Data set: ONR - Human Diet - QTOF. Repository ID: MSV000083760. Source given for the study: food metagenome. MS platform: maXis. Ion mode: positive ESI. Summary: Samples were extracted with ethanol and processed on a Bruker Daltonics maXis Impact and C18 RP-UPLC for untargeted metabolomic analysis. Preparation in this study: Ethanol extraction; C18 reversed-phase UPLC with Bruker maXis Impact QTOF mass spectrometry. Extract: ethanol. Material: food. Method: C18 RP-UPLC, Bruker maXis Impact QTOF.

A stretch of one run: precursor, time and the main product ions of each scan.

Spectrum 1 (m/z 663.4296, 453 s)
622.0214:4 663.4290:100

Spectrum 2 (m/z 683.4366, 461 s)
586.3814:3 683.4351:100

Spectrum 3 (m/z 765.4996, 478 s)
158.9654:4 195.0064:9 458.2385:4 651.4521:3 765.4974:100

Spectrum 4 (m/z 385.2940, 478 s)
324.3253:32 385.2935:100

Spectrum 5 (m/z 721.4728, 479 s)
308.2941:13 309.3058:6 313.2792:6 719.4406:4 721.4716:100

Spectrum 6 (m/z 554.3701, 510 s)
226.9514:4 283.2637:5 550.6286:4 551.5647:4 551.6317:51 552.3651:4 552.6322:27 554.3712:100

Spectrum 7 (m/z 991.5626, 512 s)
681.3522:11 864.4837:17 865.4859:10 905.4937:18 906.4852:9 945.5164:24 946.5178:13 973.5413:8 974.5586:13 991.5588:100

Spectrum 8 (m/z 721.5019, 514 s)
173.1316:5 200.9493:5 308.2958:100 309.3013:13 313.2745:28 508.4092:9 587.4613:7 625.4505:7 719.4648:6 721.5105:66

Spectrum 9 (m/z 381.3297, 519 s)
111.0366:5 113.0152:6 123.0429:5 127.0322:9 129.0486:14 145.0445:12 347.2892:5 363.3201:11 364.3188:5 381.3301:100

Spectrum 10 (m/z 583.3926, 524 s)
109.1019:6 120.9645:4 331.0924:4 467.3738:9 489.3564:26 490.3691:5 558.0206:12 580.6258:3 581.3687:4 583.3924:100

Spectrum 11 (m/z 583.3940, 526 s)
283.2640:9 433.2461:5 489.3513:21 558.0115:9 583.3964:100

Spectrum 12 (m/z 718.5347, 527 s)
282.2793:7 306.2785:52 307.2852:13 308.2950:100 309.2990:17 310.3026:6 313.2733:19 314.2813:4 575.5088:4 577.5239:5

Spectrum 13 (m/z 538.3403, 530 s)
109.0996:5 123.0392:5 128.9534:5 200.9563:9 200.9853:4 309.2780:5 535.3086:5 536.6057:10 538.3404:100

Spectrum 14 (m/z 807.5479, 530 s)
146.9805:14 184.0730:16 601.5202:7 623.5053:14 719.3804:4 747.4888:9 748.5005:4 807.5441:100

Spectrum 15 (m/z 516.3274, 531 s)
95.0876:5 309.2775:6 516.3268:100

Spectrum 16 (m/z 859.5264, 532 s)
283.0182:100 284.0224:11 575.5068:7 577.5225:18 603.5450:9 857.5322:5

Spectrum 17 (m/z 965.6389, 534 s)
184.0712:7 200.9530:5 965.6367:100

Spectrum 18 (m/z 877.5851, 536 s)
184.0769:1 223.0972:1 286.9909:2 787.3998:1 806.5632:1 877.5873:100

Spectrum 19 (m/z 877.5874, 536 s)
283.0212:2 286.9941:5 877.5866:100

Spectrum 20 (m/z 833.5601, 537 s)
97.1043:1 226.9577:1 239.2350:1 575.5054:4 576.5073:3 577.5186:8 578.5236:3 833.5614:100

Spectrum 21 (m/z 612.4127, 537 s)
283.2614:15 515.3696:5 610.3149:4 610.5667:3 612.4142:100

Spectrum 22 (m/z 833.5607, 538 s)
146.9836:1 184.0739:2 200.9537:1 239.2387:1 313.2804:1 437.2006:1 575.5089:4 577.5195:10 578.5225:3 833.5596:100

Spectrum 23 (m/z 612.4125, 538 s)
200.9528:9 283.2663:11 284.2664:3 513.3493:4 610.5706:4 612.4138:100

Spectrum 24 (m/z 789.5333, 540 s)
120.9629:2 124.9996:2 184.0735:81 185.0767:7 198.9728:2 301.2125:2 461.2094:2 463.2176:2 786.5916:3 789.5325:100

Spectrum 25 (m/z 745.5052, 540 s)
184.0732:3 306.2799:4 308.2957:10 309.2985:3 313.2761:3 433.2359:2 575.5036:5 576.5096:2 651.4584:2 745.5052:100

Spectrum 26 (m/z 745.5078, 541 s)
306.2794:7 307.2816:5 308.2956:28 309.2989:7 313.2715:6 339.2894:6 433.2350:5 575.5053:12 576.5080:5 745.5073:100

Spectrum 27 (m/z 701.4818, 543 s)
107.0469:4 158.9607:5 184.0746:4 308.2975:8 313.2704:5 601.5250:8 602.5236:7 603.5257:6 701.4797:100

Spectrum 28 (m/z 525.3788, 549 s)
149.1314:5 181.0832:7 522.5967:100 523.3782:7 523.6027:41 525.3774:55

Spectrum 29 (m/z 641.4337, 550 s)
283.2635:18 284.2692:4 311.2971:11 638.6044:7 639.6078:3 641.4352:100

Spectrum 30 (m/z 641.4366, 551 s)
283.2619:21 284.2653:4 311.2948:15 312.2999:5 541.3993:3 543.3719:4 545.3809:3 638.6069:6 639.6109:3 641.4369:100
